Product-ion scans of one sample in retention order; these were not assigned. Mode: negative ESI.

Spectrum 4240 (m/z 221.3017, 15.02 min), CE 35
[98.9546   11, 99.0958   10, 106.0764   9, 136.8501   10, 138.9364   100, 140.9325   77, 140.9401   12, 164.0831   10]

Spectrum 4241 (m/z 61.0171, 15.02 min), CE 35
[60.9919   100]

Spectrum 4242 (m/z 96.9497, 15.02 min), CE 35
[79.9561   100]

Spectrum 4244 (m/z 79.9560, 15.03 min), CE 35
[79.9561   100]

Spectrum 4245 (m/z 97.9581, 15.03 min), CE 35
[80.9555   4, 81.9520   2, 97.9583   100]

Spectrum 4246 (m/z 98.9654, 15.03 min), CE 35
[81.9519   100, 81.9603   15]

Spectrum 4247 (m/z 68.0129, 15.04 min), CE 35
[50.0024   44, 65.9973   3, 68.0129   100]

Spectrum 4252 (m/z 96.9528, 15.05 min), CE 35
[79.9561   100]

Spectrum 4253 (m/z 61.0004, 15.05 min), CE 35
[60.9919   100]

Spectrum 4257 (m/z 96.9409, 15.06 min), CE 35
[79.9561   100]

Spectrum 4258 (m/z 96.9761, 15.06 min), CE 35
[79.9561   100]

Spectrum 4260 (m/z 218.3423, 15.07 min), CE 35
[96.9588   21, 98.9547   14, 136.9390   40, 137.9397   66, 138.9364   100]

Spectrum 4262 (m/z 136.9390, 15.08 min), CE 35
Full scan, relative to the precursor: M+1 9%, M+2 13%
[136.9391   100]

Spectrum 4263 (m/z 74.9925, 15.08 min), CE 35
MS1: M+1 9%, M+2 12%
[59.9661   1, 74.9926   100]

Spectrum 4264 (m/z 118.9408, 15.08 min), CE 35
[95.9510   30, 118.9409   100]

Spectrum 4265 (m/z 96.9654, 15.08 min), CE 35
[79.9561   100]

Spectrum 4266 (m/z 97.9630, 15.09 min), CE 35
[80.9555   24, 80.9603   3, 81.9520   8, 97.9629   100]

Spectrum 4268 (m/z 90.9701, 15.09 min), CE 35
[50.0024   6, 59.0449   1, 59.9661   2, 65.0219   1, 74.9896   11, 75.9612   1, 90.9701   100]

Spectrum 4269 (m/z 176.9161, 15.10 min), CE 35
[96.9589   100, 136.9391   12, 176.9164   4]

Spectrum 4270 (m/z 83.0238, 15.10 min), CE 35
[65.0133   1, 81.0333   1, 83.0239   100]

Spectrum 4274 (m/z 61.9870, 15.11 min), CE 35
[61.9872   100, 61.9952   25]

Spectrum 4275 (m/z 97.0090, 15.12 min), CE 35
[79.9561   100]

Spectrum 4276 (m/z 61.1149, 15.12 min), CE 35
[60.9919   100]

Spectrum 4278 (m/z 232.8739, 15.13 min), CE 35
[83.0489   5, 96.9589   33, 152.9166   100, 170.9274   10, 232.8740   53]

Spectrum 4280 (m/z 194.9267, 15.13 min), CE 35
[96.9589   100]

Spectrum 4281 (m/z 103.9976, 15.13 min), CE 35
[60.0079   100, 80.8859   5]

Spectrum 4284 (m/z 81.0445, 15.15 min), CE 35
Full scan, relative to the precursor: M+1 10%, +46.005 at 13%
[64.0180   4, 65.0133   16, 81.0446   100]

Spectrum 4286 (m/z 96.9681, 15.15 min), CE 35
[79.9561   100]

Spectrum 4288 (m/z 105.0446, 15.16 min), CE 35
[59.9954   2, 64.0180   26, 65.0133   6, 73.0438   2, 73.9318   2, 105.0446   100]

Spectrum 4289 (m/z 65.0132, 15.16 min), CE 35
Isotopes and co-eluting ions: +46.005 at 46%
[63.9612   1, 64.0054   2, 64.9691   1, 65.0133   100]

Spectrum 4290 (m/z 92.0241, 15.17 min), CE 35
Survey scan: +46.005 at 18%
[50.0024   7, 65.0133   100, 92.0241   74]

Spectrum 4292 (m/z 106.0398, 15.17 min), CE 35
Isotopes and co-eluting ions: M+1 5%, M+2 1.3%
[64.0181   12, 65.0133   15, 79.0289   1, 106.0398   100]

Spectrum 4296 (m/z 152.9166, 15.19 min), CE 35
[152.9166   100, 152.9539   1, 152.9702   1, 152.9820   1]

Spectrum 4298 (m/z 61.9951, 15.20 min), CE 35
[61.9872   100, 61.9952   24]

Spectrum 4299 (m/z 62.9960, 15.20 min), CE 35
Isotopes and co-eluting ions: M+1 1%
[62.9962   100]

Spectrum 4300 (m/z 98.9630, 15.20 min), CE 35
[81.9519   100]

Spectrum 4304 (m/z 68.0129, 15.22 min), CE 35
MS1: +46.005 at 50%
[50.0024   33, 65.9973   3, 68.0129   100]

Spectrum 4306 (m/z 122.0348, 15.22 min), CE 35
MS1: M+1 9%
[65.0133   8, 79.0289   30, 81.0446   14, 82.0160   20, 94.0285   17, 95.0239   11, 122.0349   100]

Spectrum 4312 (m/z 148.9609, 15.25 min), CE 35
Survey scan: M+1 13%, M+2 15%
[74.9925   60, 87.0075   2, 106.0398   4, 148.9609   100]

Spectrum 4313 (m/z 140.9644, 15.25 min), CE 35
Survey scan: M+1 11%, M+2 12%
[63.9612   12, 74.9925   100, 93.0332   4]

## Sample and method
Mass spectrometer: Q Exactive
This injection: material: marine particulate matter on filter; method: HILIC negative mode DDA; time: 48 hours; dose: 90 nM; latitude and longitude as deposited: 48.15 N, 123.01 W; setting: Puget Sound seawater, 8 m depth, summer; treatment: 13C7,15N-labelled homarine
Data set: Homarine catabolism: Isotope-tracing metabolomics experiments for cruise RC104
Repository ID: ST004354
